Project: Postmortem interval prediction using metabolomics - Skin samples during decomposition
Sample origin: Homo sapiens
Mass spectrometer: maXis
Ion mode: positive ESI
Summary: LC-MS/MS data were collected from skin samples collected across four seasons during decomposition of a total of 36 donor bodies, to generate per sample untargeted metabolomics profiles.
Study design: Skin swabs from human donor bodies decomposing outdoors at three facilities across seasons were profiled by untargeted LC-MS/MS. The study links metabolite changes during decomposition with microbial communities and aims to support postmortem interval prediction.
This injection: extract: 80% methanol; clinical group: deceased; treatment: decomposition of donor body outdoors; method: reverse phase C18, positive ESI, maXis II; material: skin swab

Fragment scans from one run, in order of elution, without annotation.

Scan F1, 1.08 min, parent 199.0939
(139.0385 | 8); (141.0819 | 8); (181.1312 | 2); (182.0634 | 12); (182.0930 | 6); (199.0925 | 100)

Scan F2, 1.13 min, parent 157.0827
(118.9355 | 2); (139.0716 | 14); (157.0854 | 100)

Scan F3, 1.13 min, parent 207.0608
(105.0228 | 9); (160.9863 | 16); (196.9928 | 13); (197.0206 | 10); (202.0459 | 16); (207.0592 | 100)

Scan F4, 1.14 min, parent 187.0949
(95.0719 | 36); (98.0657 | 31); (99.0817 | 48); (107.0674 | 43); (126.0840 | 44); (141.0904 | 100); (141.9579 | 25); (168.0707 | 28); (169.0919 | 46); (170.0891 | 35)

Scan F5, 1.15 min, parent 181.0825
(85.1005 | 22); (108.9585 | 12); (125.0639 | 17); (141.9651 | 20); (157.9640 | 12); (159.9537 | 19); (165.0837 | 15); (181.0833 | 100)

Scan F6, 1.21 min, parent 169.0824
(97.0665 | 89); (123.0772 | 100)

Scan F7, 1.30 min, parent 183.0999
(95.0723 | 18); (113.9694 | 11); (123.0525 | 15); (125.0482 | 13); (125.9448 | 15); (131.9645 | 22); (149.0523 | 18); (155.0910 | 15); (159.9619 | 29); (165.0997 | 15);
(176.9760 | 12); (183.0965 | 100)

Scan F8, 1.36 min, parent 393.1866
(143.1088 | 7); (187.1248 | 5); (189.1138 | 5); (201.0225 | 5); (215.0024 | 5); (233.0279 | 7); (233.0777 | 100); (234.0622 | 15); (234.0818 | 27); (235.0075 | 5);
(235.0736 | 10); (237.0979 | 5); (253.0443 | 5); (295.1779 | 7); (305.0280 | 5); (330.1723 | 7); (347.1951 | 9); (364.0040 | 4)

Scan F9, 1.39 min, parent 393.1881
(180.0804 | 8); (183.0953 | 12); (184.0973 | 7); (195.1117 | 5); (199.0666 | 5); (207.0636 | 4); (231.0766 | 6); (232.8470 | 6); (233.0140 | 9); (233.0736 | 100);
(234.0394 | 5); (234.0597 | 10); (234.0843 | 24); (235.1417 | 4); (276.0492 | 5); (328.9641 | 5); (359.1783 | 5)

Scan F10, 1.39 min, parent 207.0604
(143.1100 | 100); (178.9510 | 71); (185.0856 | 91)

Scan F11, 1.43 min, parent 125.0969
(97.1012 | 14); (102.9650 | 15); (107.0670 | 18); (107.0885 | 19); (125.0996 | 100)

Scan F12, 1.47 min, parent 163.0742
(105.0317 | 24); (163.0757 | 100)

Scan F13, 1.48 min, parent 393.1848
(149.0072 | 7); (167.0302 | 7); (183.0967 | 5); (185.0124 | 5); (233.0130 | 13); (233.0751 | 100); (234.0257 | 4); (234.0601 | 16); (235.0482 | 5); (257.0683 | 7);
(322.0964 | 7); (353.0694 | 5); (357.1232 | 8); (390.2573 | 6)

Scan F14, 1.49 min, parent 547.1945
(233.0336 | 4); (233.0764 | 18); (234.0838 | 4); (337.0451 | 13); (337.0979 | 100); (338.1078 | 31); (339.1218 | 5)

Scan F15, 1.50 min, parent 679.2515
(337.1020 | 42); (365.1372 | 100); (366.1354 | 21)

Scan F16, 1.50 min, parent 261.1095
(163.0629 | 10); (187.0451 | 6); (225.1555 | 5); (261.1078 | 100)

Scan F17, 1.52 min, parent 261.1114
(189.0603 | 100); (242.1458 | 82)

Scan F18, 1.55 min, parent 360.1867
(105.0322 | 23); (163.0303 | 10); (163.0732 | 100); (163.9542 | 4); (164.0833 | 28); (195.0924 | 7); (297.0792 | 9); (313.2067 | 8); (321.2081 | 6); (335.2212 | 7);
(339.7298 | 5); (341.1554 | 5); (343.1478 | 8)

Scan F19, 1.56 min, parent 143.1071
(98.0708 | 11); (125.0969 | 22); (143.1042 | 100)

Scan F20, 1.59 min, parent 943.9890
(337.1129 | 8); (404.4960 | 10); (413.2407 | 5); (413.9091 | 7); (417.8756 | 4); (477.0418 | 6); (515.0868 | 7); (589.1050 | 11); (641.2255 | 5); (663.3006 | 4);
(678.0060 | 10); (874.8698 | 9); (924.7936 | 7); (943.9839 | 100)

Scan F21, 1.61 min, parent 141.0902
(95.0807 | 13); (97.0646 | 77); (111.0764 | 12); (123.0519 | 11); (125.0987 | 16); (141.0939 | 100)

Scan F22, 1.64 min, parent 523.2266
(161.0516 | 7); (196.0667 | 7); (201.8689 | 4); (206.0408 | 5); (219.0261 | 6); (219.0850 | 6); (229.0741 | 5); (233.0062 | 5); (233.0672 | 4); (242.9959 | 5);
(244.9135 | 4); (269.1229 | 5); (295.0135 | 5); (311.1324 | 5); (331.0918 | 4); (332.2426 | 5); (337.1088 | 33); (338.0914 | 6); (352.9579 | 5); (365.1351 | 100);
(366.1321 | 32); (366.2512 | 7); (381.0141 | 5); (463.1272 | 5); (521.3680 | 4)

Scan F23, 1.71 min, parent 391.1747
(150.0078 | 18); (181.0607 | 20); (190.0941 | 24); (231.0385 | 18); (233.0382 | 25); (233.0819 | 100); (234.0796 | 35); (234.7562 | 4); (242.2152 | 12); (245.0098 | 20);
(279.1484 | 22); (319.0362 | 12); (372.1516 | 12); (377.3327 | 16)

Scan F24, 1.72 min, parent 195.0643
(159.0922 | 2); (170.9756 | 6); (185.0182 | 4); (195.0622 | 100)

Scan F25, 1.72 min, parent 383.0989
(166.9644 | 63); (181.0885 | 88); (183.0937 | 88); (209.0672 | 47); (211.0601 | 73); (221.0422 | 79); (223.0908 | 90); (225.0912 | 91); (225.1080 | 72); (229.0526 | 75);
(237.0755 | 29); (245.0107 | 32); (257.2447 | 87); (264.0933 | 35); (269.0614 | 66); (331.2213 | 84); (350.2277 | 63); (381.1035 | 100); (381.1528 | 59)

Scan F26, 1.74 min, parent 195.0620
(95.0519 | 66); (98.9667 | 44); (105.0202 | 55); (105.0376 | 88); (153.0911 | 77); (178.0730 | 100)

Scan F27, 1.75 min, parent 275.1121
(216.1204 | 100); (217.1002 | 99); (230.9616 | 83); (258.9391 | 99); (262.7038 | 78)

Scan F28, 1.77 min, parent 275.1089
(183.0887 | 12); (188.9932 | 9); (191.0598 | 15); (217.0893 | 14); (246.9757 | 11); (257.0415 | 12); (258.1209 | 12); (258.1527 | 9); (270.9946 | 9); (273.1052 | 9);
(275.1125 | 100)

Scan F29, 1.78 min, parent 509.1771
(215.0670 | 5); (253.0792 | 4); (283.1218 | 7); (291.0814 | 6); (295.0549 | 4); (300.9841 | 5); (301.1183 | 5); (313.9818 | 4); (337.0249 | 5); (337.1021 | 100);
(338.0489 | 5); (338.0750 | 11); (338.1076 | 26); (339.0655 | 4); (346.1089 | 6); (349.1525 | 5); (350.1229 | 6); (355.1671 | 6); (383.0710 | 6); (403.0498 | 10);
(411.1383 | 5)

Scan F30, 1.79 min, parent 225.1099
(105.0320 | 15); (121.0964 | 21); (124.0820 | 29); (142.9571 | 28); (152.1091 | 18); (171.0726 | 16); (179.0737 | 18); (181.0814 | 16); (197.0272 | 16); (207.0953 | 12);
(207.1270 | 16); (209.1950 | 15); (221.0163 | 8); (225.1095 | 100)

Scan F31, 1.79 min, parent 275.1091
(151.8987 | 3); (152.0750 | 4); (161.0187 | 8); (163.0633 | 7); (177.9912 | 7); (179.0726 | 9); (186.0898 | 4); (240.0956 | 3); (247.0239 | 11); (251.0591 | 5);
(265.0632 | 5); (269.0716 | 5); (275.1106 | 100)

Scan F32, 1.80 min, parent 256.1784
(105.0261 | 11); (105.0361 | 14); (133.0864 | 12); (143.1027 | 4); (163.0353 | 7); (163.0659 | 8); (164.0450 | 11); (165.0866 | 10); (177.1177 | 25); (193.0913 | 12);
(207.0015 | 11); (211.0510 | 8); (211.0825 | 10); (212.0459 | 10); (215.0118 | 11); (221.1124 | 12); (237.1096 | 8); (237.1491 | 10); (237.2142 | 7); (239.1488 | 100);
(239.9059 | 5); (240.1307 | 10); (240.1644 | 11); (247.0545 | 10)

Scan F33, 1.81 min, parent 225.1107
(145.1123 | 43); (163.0450 | 53); (165.0769 | 99); (181.0966 | 100); (182.9864 | 47); (206.1051 | 42); (207.0614 | 15); (215.0137 | 52)

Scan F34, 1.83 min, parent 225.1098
(105.0326 | 14); (125.0896 | 6); (127.1013 | 6); (163.0804 | 5); (179.1113 | 4); (181.1239 | 4); (189.1311 | 7); (193.0358 | 7); (209.1457 | 3); (212.9958 | 7);
(213.0327 | 7); (225.1090 | 100)

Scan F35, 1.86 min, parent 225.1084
(165.0932 | 6); (189.0901 | 4); (207.0555 | 4); (225.1094 | 100)

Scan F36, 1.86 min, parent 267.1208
(95.0851 | 83); (109.0638 | 76); (110.1062 | 88); (137.0574 | 59); (141.0486 | 80); (167.0945 | 50); (169.0662 | 94); (179.1049 | 74); (179.9887 | 100); (199.0206 | 80);
(205.0318 | 53); (206.0819 | 88); (215.0254 | 76); (235.0087 | 29); (249.0652 | 70); (249.1511 | 64); (249.2119 | 58); (263.0741 | 73); (265.1351 | 45); (265.2614 | 41)

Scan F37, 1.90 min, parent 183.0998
(81.0659 | 3); (85.0639 | 4); (109.0668 | 3); (109.0966 | 2); (113.0426 | 2); (125.0584 | 5); (125.0975 | 4); (131.9725 | 3); (133.0332 | 3); (137.0358 | 2);
(137.0906 | 4); (139.1106 | 3); (142.0877 | 2); (155.1091 | 5); (159.9585 | 3); (165.0514 | 4); (165.0848 | 16); (166.0964 | 4); (167.0849 | 4); (177.9806 | 3);
(183.0986 | 100)

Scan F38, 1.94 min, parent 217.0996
(93.0704 | 16); (95.0489 | 9); (105.0301 | 22); (123.0280 | 9); (123.0666 | 11); (135.0754 | 19); (144.0841 | 28); (145.0844 | 15); (165.0980 | 6); (170.1477 | 14);
(171.0894 | 9); (175.8496 | 17); (177.0538 | 14); (183.1025 | 100); (184.1085 | 20); (197.0066 | 14); (200.0929 | 14); (201.0940 | 26); (202.1151 | 25); (207.0391 | 14);
(207.0660 | 20); (215.0085 | 10); (215.0277 | 12)

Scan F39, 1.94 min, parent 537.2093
(223.0922 | 4); (225.1098 | 13); (337.1028 | 100); (338.1039 | 18); (339.1057 | 6); (365.1346 | 4)

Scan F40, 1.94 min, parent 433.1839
(183.1055 | 5); (191.0547 | 5); (199.0903 | 5); (217.0762 | 4); (220.9345 | 5); (223.0935 | 34); (225.0339 | 6); (225.1049 | 22); (231.0547 | 5); (233.0769 | 100);
(234.0630 | 9); (234.0818 | 15); (255.0356 | 5); (301.1406 | 6); (416.1598 | 4); (433.1881 | 6)
